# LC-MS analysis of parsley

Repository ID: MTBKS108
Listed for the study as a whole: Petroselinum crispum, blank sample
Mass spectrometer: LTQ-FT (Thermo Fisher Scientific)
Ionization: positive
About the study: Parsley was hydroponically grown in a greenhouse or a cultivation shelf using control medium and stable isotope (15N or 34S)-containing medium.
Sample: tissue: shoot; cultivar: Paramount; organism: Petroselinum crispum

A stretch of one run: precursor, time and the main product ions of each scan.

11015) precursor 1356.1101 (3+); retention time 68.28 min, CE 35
VS over 70%: 1796.7102 | S 30 to 70%: 1198.1506 1247.3070 | M 10 to 30%: 1231.6987 1647.8856 | W up to 10%: 570.3724 1033.4747 1126.1896 1154.6870 1183.1985 1189.6414 1192.3608 1218.6361 1219.2847 1269.5066 1297.1663 1303.1633 1303.8021 1304.5620 1336.5610 1338.0532 1403.6501 1404.3400 1460.1982 1461.0455 1534.1449 1536.6560 1554.4365 1590.9952 1591.6198 1648.5245 1704.1781 1748.4143 1788.1256 1797.7699 1847.0667

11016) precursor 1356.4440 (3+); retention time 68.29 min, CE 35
VS over 70%: 1796.9135 | S 30 to 70%: 1198.1918 | M 10 to 30%: 1183.4038 1231.8640 1247.1599 1247.8744 1404.0415 1460.5153 1648.1580 1796.2203 | W up to 10%: 570.4139 1033.4426 1146.4102 1154.9291 1186.4232 1189.5806 1192.2317 1218.8816 1269.2935 1297.2122 1303.0620 1303.8870 1337.7380 1338.4480 1461.4454 1534.0736 1554.5962 1572.6543 1590.7701 1591.3915 1649.1130 1704.9772 1748.5712 1788.1080 1798.2502 1847.2555

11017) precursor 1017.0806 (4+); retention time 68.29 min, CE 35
VS over 70%: 1064.3436 | S 30 to 70%: 915.1635 971.0503 997.9677 1120.3428 1155.0979 1155.9550 | M 10 to 30%: 609.2229 766.3169 772.4661 787.7830 815.5839 822.5680 879.0276 889.2816 910.0116 914.3580 935.5719 957.5376 958.4102 973.3512 993.3744 1000.6104 1018.8011 1048.8195 1050.0459 1054.8093 1076.9963 1126.3591 1147.0232 1183.2460 1212.4662 1219.0454 1247.0397 1268.9971 1269.7148

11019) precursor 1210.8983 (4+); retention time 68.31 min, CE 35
VS over 70%: 1476.7990 | S 30 to 70%: 1261.8125 1470.7938 | M 10 to 30%: 1262.4558 1356.2876 1393.9594 | W up to 10%: 410.2807 557.3637 655.0299 909.5734 1035.1234 1036.2455 1048.5048 1054.5171 1055.4806 1103.4502 1107.7014 1164.0659 1168.8906 1192.4790 1250.4730 1251.9043 1255.5673 1256.3071 1357.3295 1367.0470 1421.0099 1421.6367 1427.5594 1428.3237 1445.9490 1451.2362 1465.0513 1477.8527 1745.5546 1766.1930

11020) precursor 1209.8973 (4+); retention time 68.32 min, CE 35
VS over 70%: 1151.4064 1475.9117 | S 30 to 70%: 1102.6311 1250.2308 1432.2308 | M 10 to 30%: 529.6744 649.8085 650.7841 706.0211 773.1169 799.4324 871.2434 1043.1235 1047.0908 1047.7859 1070.4907 1076.7740 1137.5007 1163.4897 1177.5519 1191.3888 1261.6146 1355.7533 1356.7550 1464.0798 1469.1484 1557.7612 1591.0487 1668.4362 | W up to 10%: 543.5521 633.6929 824.6648 1029.1648 1072.3356 1529.0087 1891.0294

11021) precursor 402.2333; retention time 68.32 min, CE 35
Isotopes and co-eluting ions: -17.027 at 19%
VS over 70%: 384.3199 385.1415 | M 10 to 30%: 192.9029 222.2771 223.1341 275.0892 313.9520 319.1777 342.2551 355.1599 368.1483 371.2022 385.9855 | W up to 10%: 148.9738 151.1358 168.0529 185.8648 226.1382 236.9561 265.0969 272.3163 289.1142 323.2019 343.2649 348.3721 353.1793 357.3631 383.1952 387.7926 398.4922

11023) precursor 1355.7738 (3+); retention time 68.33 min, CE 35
VS over 70%: 1796.6859 | S 30 to 70%: 1198.1298 1247.3755 | M 10 to 30%: 1231.7974 1403.8458 1460.5547 1648.1996 | W up to 10%: 570.3323 1033.7048 1154.7539 1182.9998 1183.6353 1189.5424 1192.2009 1218.8730 1248.4717 1269.0912 1269.8147 1291.5032 1297.1440 1302.9596 1303.9066 1337.6481 1338.3386 1441.6449 1533.9640 1536.8967 1554.4167 1590.8716 1647.4695 1700.6863 1704.4808 1748.0966 1788.1801 1797.8308 1847.4613

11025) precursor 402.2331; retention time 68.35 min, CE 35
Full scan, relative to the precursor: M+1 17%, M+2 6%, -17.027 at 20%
VS over 70%: 384.1696 385.2435 | M 10 to 30%: 227.0556 272.1612 298.2446 328.0341 340.2490 366.7481 | W up to 10%: 120.9340 129.0597 180.9344 201.9701 250.0170 263.2159 265.3062 272.7991 279.2336 296.1937 308.2653 320.3152 321.1928 330.9476 332.1176 339.2877 343.3638 353.0970 354.3702 355.1777 357.2245 360.3974 371.3226 378.9012 388.0800

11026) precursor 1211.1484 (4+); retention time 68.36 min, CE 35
VS over 70%: 1477.2201 | M 10 to 30%: 1053.9896 1262.4199 1356.7557 1394.5155 1465.2184 1470.9899 | W up to 10%: 410.0897 545.9982 637.3997 654.5832 753.7298 959.1398 960.7853 978.3108 1036.4978 1103.5005 1164.4181 1165.1760 1169.0364 1192.5393 1193.6255 1269.3396 1276.9152 1422.1720 1428.2267 1451.8152 1452.7592 1459.6312 1461.8129 1469.9120 1471.5945 1478.2789 1660.2358 1765.7511 1767.3938

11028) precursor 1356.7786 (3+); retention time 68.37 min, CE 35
VS over 70%: 1198.4385 1797.2992 | S 30 to 70%: 1247.4823 1796.5184 | M 10 to 30%: 1183.4425 1218.9250 1232.0941 1248.3588 1303.7720 1404.5836 1460.5963 1648.1847 | W up to 10%: 570.3739 1154.9443 1184.3503 1189.6759 1192.2263 1197.7408 1269.7751 1297.3798 1304.5015 1338.3132 1403.8246 1461.2832 1534.4872 1554.6815 1555.7190 1591.1106 1591.8840 1649.0177 1705.1583 1748.2198 1788.1251 1788.9806 1847.3781 1848.1251

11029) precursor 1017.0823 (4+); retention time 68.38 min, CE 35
VS over 70%: 818.6180 998.4409 | S 30 to 70%: 660.5848 746.1750 810.6176 812.1960 846.0559 869.3146 879.8492 906.3486 980.8728 1348.0426 1384.8326 | M 10 to 30%: 307.8476 384.0463 639.5989 725.3509 761.3450 774.8774 804.5613 826.8762 834.7858 887.4612 888.5005 1240.9348 1648.0203

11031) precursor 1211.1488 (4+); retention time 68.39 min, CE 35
VS over 70%: 1477.4965 | S 30 to 70%: 1394.5024 1428.0560 1471.1486 | M 10 to 30%: 1103.7188 1256.0785 1261.9851 1326.6938 1451.5387 1476.8737 1478.3779 1942.5397 | W up to 10%: 557.4527 886.2427 894.5323 1036.3588 1044.6881 1120.1801 1156.0322 1164.4652 1192.5085 1193.7889 1230.1716 1233.8542 1250.2981 1356.8959 1358.2996 1395.8007 1422.2972 1463.4670 1508.7046 1601.9570 1633.1833 1765.3763 1767.2147 1807.1809

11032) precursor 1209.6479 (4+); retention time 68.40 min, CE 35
VS over 70%: 893.3416 | S 30 to 70%: 526.3646 629.4452 724.4963 753.3870 949.9392 1164.5432 1165.5898 1249.3452 1355.2896 1393.1603 | M 10 to 30%: 804.7752 981.5741 1036.5918 1037.2338 1047.6295 1163.6399 1180.0294 1226.5752 1817.1383

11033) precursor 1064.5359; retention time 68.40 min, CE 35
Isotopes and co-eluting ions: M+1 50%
VS over 70%: 1046.2559 | S 30 to 70%: 1028.2485 | W up to 10%: 664.5206 694.7035 841.5214 866.3141 884.3712 899.4683 917.2430 921.6893 935.2804 960.5278 982.5220 1000.1715 1028.9443

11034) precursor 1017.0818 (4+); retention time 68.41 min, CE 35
VS over 70%: 836.4304 862.7308 987.1147 998.0583 998.6663 1222.0050 1362.4312 | S 30 to 70%: 359.0644 497.2108 725.2451 761.3705 771.3289 779.9903 799.1384 877.6168 983.9661 1247.5522 | M 10 to 30%: 308.1625 389.5853 511.2680 536.0152 671.4402 711.0793 725.8606 748.4439 854.5267 882.4218 927.2080 962.4940 972.3911 979.2228 989.9396

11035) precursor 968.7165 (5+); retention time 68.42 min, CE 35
VS over 70%: 1103.1777 | S 30 to 70%: 946.5016 | M 10 to 30%: 873.3655 1045.7107 1070.7520 1107.0233 1107.8967 1261.5007 | W up to 10%: 411.1073 480.2576 750.5052 806.1511 855.0405 902.4388 909.8561 1008.8161 1014.3841 1016.5505 1017.8270 1029.5470 1054.5874 1056.4817 1104.2361 1163.9280 1212.0303 1213.1042 1255.3120 1263.3398 1265.5938 1293.6934 1310.6106 1366.8309 1421.9923 1453.0392 1669.7733 1724.8219

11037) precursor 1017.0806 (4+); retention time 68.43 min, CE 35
VS over 70%: 570.7505 850.5626 | S 30 to 70%: 332.1483 731.4213 756.5607 782.3405 855.3160 888.5161 969.7522 973.3724 999.4148 1219.1932 1278.4314 1347.5360 | M 10 to 30%: 308.1340 783.2552 813.4150 817.5776 990.7197 1013.2637 1279.2910 1541.0890

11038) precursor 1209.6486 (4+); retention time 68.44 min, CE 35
VS over 70%: 1191.6167 1376.1814 1469.5773 1762.5907 | S 30 to 70%: 642.0586 900.3339 921.5393 1047.3782 1165.7715 1363.5446 1393.0112 1475.4510 1634.6155 | M 10 to 30%: 670.0115 821.4110 885.3761 1125.6323 1163.4935 1450.8787

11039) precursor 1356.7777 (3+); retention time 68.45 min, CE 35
VS over 70%: 1797.0817 | S 30 to 70%: 1198.4495 1247.4518 | M 10 to 30%: 1232.0702 1648.3048 | W up to 10%: 570.4542 1154.7747 1183.2484 1183.9456 1192.5649 1218.5928 1219.3867 1226.0220 1248.3573 1269.4905 1297.0631 1297.8486 1303.1626 1303.9413 1304.7867 1338.4078 1403.7218 1404.5475 1460.3346 1461.0891 1534.5870 1536.7697 1554.6588 1572.7242 1591.2802 1649.0730 1748.2338 1788.5951 1796.1041 1847.3492 1848.0724

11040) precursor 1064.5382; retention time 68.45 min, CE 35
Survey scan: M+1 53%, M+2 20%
VS over 70%: 1028.3265 1046.3777 | W up to 10%: 614.6215 681.5948 798.4642 814.2450 850.2084 866.4258 867.0519 884.1874 915.3146 917.1926 960.1674 1003.2847 1009.6274 1010.3173 1035.3884

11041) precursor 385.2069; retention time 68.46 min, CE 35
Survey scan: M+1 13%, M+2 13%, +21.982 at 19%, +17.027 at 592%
VS over 70%: 367.1340 | S 30 to 70%: 255.1221 | M 10 to 30%: 195.1990 219.0810 269.2807 270.9142 324.9975 341.3075 | W up to 10%: 111.0822 132.9827 135.0596 136.9496 141.0385 142.8248 147.1140 165.0089 191.2173 221.1019 223.2219 237.0971 252.1862 253.2558 267.1574 276.7999 283.1072 297.2696 299.2012 307.1815 311.1808 326.1853 339.0999 343.2740 352.0158 353.4196 354.0239 367.8677

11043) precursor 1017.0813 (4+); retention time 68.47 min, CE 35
VS over 70%: 778.1600 | S 30 to 70%: 379.1574 1026.8345 1228.3390 | M 10 to 30%: 375.3420 410.6859 693.5291 708.7892 748.3292 754.0958 815.1073 855.5603 879.3413 887.1833 937.7563 970.7258 973.1934 980.3926 999.4523 1030.2544 1154.6543 1193.3125 1247.6216 1248.2908 1555.3098 1995.6892

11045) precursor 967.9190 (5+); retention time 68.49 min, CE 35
VS over 70%: 1102.6050 | S 30 to 70%: 946.2634 1045.3663 | M 10 to 30%: 410.2241 701.8389 872.8034 909.5218 924.1735 1066.1244 1103.5330 1106.8945 1255.5479 | W up to 10%: 470.4713 736.5490 788.4932 806.3991 831.1279 848.0856 928.0080 931.5728 934.9470 937.9849 948.9072 949.9821 974.6910 1048.9194 1120.0800 1202.1128 1246.5516 1284.2799 1293.3168 1348.4767 1361.2343 1782.0212

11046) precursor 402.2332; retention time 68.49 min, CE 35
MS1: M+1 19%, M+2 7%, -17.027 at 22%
VS over 70%: 384.8348 | M 10 to 30%: 205.0973 221.0190 234.1223 245.0967 265.1970 271.0250 329.1487 332.3972 340.2187 340.8359 347.6651 350.1846 353.4105 357.0592 367.4471 372.0438 375.2618 386.1801 | W up to 10%: 134.0939 153.0005 167.1110 176.9937 208.0095 227.1691 229.1462 237.2322 263.0842 278.0300 283.1505 296.2810 307.3129 312.3451 325.0333 333.3950 368.0595

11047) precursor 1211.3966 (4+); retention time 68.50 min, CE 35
VS over 70%: 623.0911 1167.7379 1184.5585 1262.1902 1471.8512 | S 30 to 70%: 516.3938 715.0397 757.1255 773.6785 902.9658 953.3942 1128.3524 1139.2023 1158.3912 1193.1160 1193.9448 1275.7549 1286.4658 1624.9052 1740.5164 1781.6752 1792.6449 | M 10 to 30%: 356.2031

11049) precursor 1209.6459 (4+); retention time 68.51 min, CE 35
VS over 70%: 1049.6554 1054.2712 1056.4077 1165.5298 1422.9877 1465.2262 | S 30 to 70%: 885.8835 886.5320 1055.7001 1068.3970 1082.4995 1174.7686 1194.8751 1264.7633 1395.3051 1911.7953 1922.1351 | M 10 to 30%: 530.1110 545.2815 957.6981 1018.3369 1160.5947 1166.4006 1193.6799 1270.5779 1285.9553 1546.2550 1584.7079 1603.1171

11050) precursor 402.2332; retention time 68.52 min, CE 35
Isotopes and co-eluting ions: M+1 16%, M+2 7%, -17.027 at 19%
VS over 70%: 385.0722 | S 30 to 70%: 385.9734 | M 10 to 30%: 152.9966 196.9298 357.1572 359.3539 373.1516 388.2385 394.0171 | W up to 10%: 116.9129 134.9497 172.1072 181.1097 207.0356 222.9907 235.1010 240.1723 253.0546 255.1473 257.2112 271.0859 282.1447 287.1334 294.9114 297.2979 311.1325 329.0135 330.0072 341.2463 342.3170 343.2411 355.2510 368.0611 369.9402 371.0137 376.3672

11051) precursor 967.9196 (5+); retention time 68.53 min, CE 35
VS over 70%: 1106.9094 | S 30 to 70%: 872.8567 944.9332 1103.0681 1107.6292 1129.7649 1260.8466 1261.6285 | M 10 to 30%: 410.6185 592.9521 624.7458 805.4344 877.5992 890.1507 891.4884 918.0001 937.5026 940.3930 950.5009 1100.7531 1163.1409 1163.8022 1212.0481 1290.3424 1348.5609 | W up to 10%: 284.1286 615.4089 691.2444 702.7495 821.5259 946.3071 1054.5037 1103.8181 1755.0936 1901.9281

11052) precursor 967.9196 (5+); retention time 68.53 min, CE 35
VS over 70%: 1103.0200 | S 30 to 70%: 909.5338 946.3171 1107.3923 | M 10 to 30%: 806.5871 902.8812 917.5593 937.4990 1058.9976 1108.0790 | W up to 10%: 684.1379 702.0410 760.0851 762.0307 818.5118 852.5718 861.0077 872.6250 873.4514 904.3661 942.5247 951.4344 954.9109 1017.5562 1046.3505 1054.2690 1070.4675 1071.0835 1080.6650 1129.5781 1201.1520 1261.3937 1349.6035 1356.6379 1429.2994 1512.1866

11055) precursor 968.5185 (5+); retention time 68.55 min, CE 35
VS over 70%: 1102.8519 | S 30 to 70%: 909.6746 1107.4663 1261.6875 | M 10 to 30%: 410.3420 590.8621 634.3220 806.4138 831.0132 946.1231 948.7661 952.8626 1045.4589 1054.1814 1827.5380 | W up to 10%: 414.0836 525.8796 640.2405 855.3420 860.5571 937.7595 950.5324 992.1938 1103.5820 1108.8582 1119.6604 1189.0914 1201.9412 1338.3604 1355.9117 1363.9473 1460.3306 1476.5309 1560.8295 1617.6238 1698.9633
